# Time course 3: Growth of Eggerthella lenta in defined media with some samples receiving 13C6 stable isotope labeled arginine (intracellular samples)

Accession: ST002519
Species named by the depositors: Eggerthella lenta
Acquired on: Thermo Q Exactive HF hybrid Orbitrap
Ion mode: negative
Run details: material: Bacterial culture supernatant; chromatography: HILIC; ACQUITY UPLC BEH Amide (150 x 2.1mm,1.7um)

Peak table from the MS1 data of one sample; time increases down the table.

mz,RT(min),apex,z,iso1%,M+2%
334.9408,4.95,2.7e4,-,-,-
378.9285,4.95,2.7e4,-,-,-
293.9389,4.95,2.2e4,-,-,-
206.0301,4.95,1.6e4,-,-,-
281.9502,4.95,1.5e4,-,-,-
135.0107,4.97,6.7e4,-,-,-
140.9861,4.98,5.7e4,-,-,-
204.0514,4.98,5.2e4,-,-,-
173.1045,4.98,3.3e4,-,-,-
225.0188,4.98,2.7e4,-,-,-
112.9644,4.98,2.6e4,-,-,-
145.0255,4.99,9.5e4,-,-,-
306.9329,4.99,5.6e4,-,-,-
91.0075,4.99,1.9e4,-,-,-
208.0212,4.99,1.8e4,-,-,-
288.9461,4.99,1.6e4,-,-,-
296.9042,5.00,1.6e5,-,-,-
230.0106,5.00,2.1e4,-,-,-
298.9010,5.02,6.1e4,-,-,-
301.1594,5.03,2.5e4,-,-,-
181.0255,5.03,2.4e4,-,-,-
247.0007,5.03,1.9e4,-,-,-
75.0088,5.05,1.4e5,-,-,-
104.9281,5.05,1.4e4,-,-,-
271.9214,5.07,2.2e4,-,-,-
101.9519,5.07,1.8e4,-,-,-
359.8778,5.07,1.5e4,-,-,-
251.9192,5.08,4.6e4,-,-,-
364.9388,5.08,2.5e4,-,-,-
187.9067,5.08,2.0e4,-,-,-
271.8823,5.09,7.9e4,-,-,-
282.9143,5.09,6.9e4,-,-,-
176.9492,5.09,4.8e4,-,-,-
183.9105,5.09,4.6e4,-,-,-
337.9197,5.09,2.7e4,-,-,-
228.8765,5.09,2.3e4,-,-,-
156.8916,5.09,2.2e4,-,-,-
257.8927,5.09,2.2e4,-,-,-
230.8735,5.09,1.9e4,-,-,-
253.9162,5.09,1.9e4,-,-,-
115.9965,5.09,1.9e4,-,-,-
284.9149,5.09,1.7e4,-,-,-
258.8191,5.09,1.6e4,-,-,-
238.9053,5.09,1.6e4,-,-,-
193.9394,5.09,1.6e4,-,-,-
158.8887,5.09,1.5e4,-,-,-
305.0128,5.11,9.3e4,-,-,-
248.9337,5.11,6.8e4,-,-,-
255.8955,5.11,6.1e4,-,-,-
295.0308,5.11,5.7e4,-,-,-
265.9243,5.11,2.9e4,-,-,-
347.9484,5.11,2.5e4,-,-,-
210.9296,5.11,2.4e4,-,-,-
185.9075,5.11,1.8e4,-,-,-
166.9204,5.11,1.7e4,-,-,-
217.8779,5.11,1.4e4,-,-,-
130.0510,5.12,1.4e5,-,-,-
85.9997,5.12,8.0e4,-,-,-
213.8837,5.12,6.3e4,-,-,-
112.9875,5.12,3.4e4,-,-,-
229.8743,5.12,3.1e4,-,-,-
217.8656,5.12,3.0e4,-,-,-
357.8808,5.12,2.0e4,-,-,-
258.0808,5.12,1.6e4,-,-,-
227.8945,5.12,1.4e4,-,-,-
140.9861,5.13,5.2e4,-,-,-
214.9364,5.13,1.9e4,-,-,-
216.8833,5.13,1.9e4,-,-,-
146.9710,5.13,1.7e4,-,-,-
87.0088,5.14,1.1e5,-,-,-
190.8821,5.14,2.1e4,-,-,-
187.8157,5.14,1.9e4,-,-,-
189.8655,5.14,1.4e4,-,-,-
471.3268,5.15,3.1e4,-,-,-
212.0205,5.15,2.1e4,-,-,-
290.9456,5.15,1.9e4,-,-,-
251.0789,5.15,1.9e4,-,-,-
155.8971,5.15,1.9e4,-,-,-
172.9914,5.18,1.6e4,-,-,-
236.0049,5.21,4.0e4,-,-,-
173.0091,5.21,3.5e4,-,-,-
435.8735,5.21,1.7e4,-,-,-
111.0088,5.22,2.0e4,-,-,-
279.9141,5.23,5.2e4,-,-,-
281.9111,5.23,2.2e4,-,-,-
188.0930,5.23,1.7e4,-,-,-
276.0362,5.23,1.6e4,-,-,-
134.0472,5.24,7.3e4,-,-,-
112.9641,5.24,2.1e4,-,-,-
357.9305,5.24,2.0e4,-,-,-
374.9205,5.24,1.7e4,-,-,-
119.0350,5.25,1.2e5,-,-,-
269.8853,5.25,1.1e5,-,-,-
102.0197,5.25,1.0e5,-,-,-
124.9840,5.25,4.0e4,-,-,-
255.0190,5.25,3.3e4,-,-,-
141.0306,5.25,3.3e4,-,-,-
207.0512,5.25,1.7e4,-,-,-
189.9048,5.25,1.4e4,-,-,-
142.0510,5.27,1.6e5,-,-,-
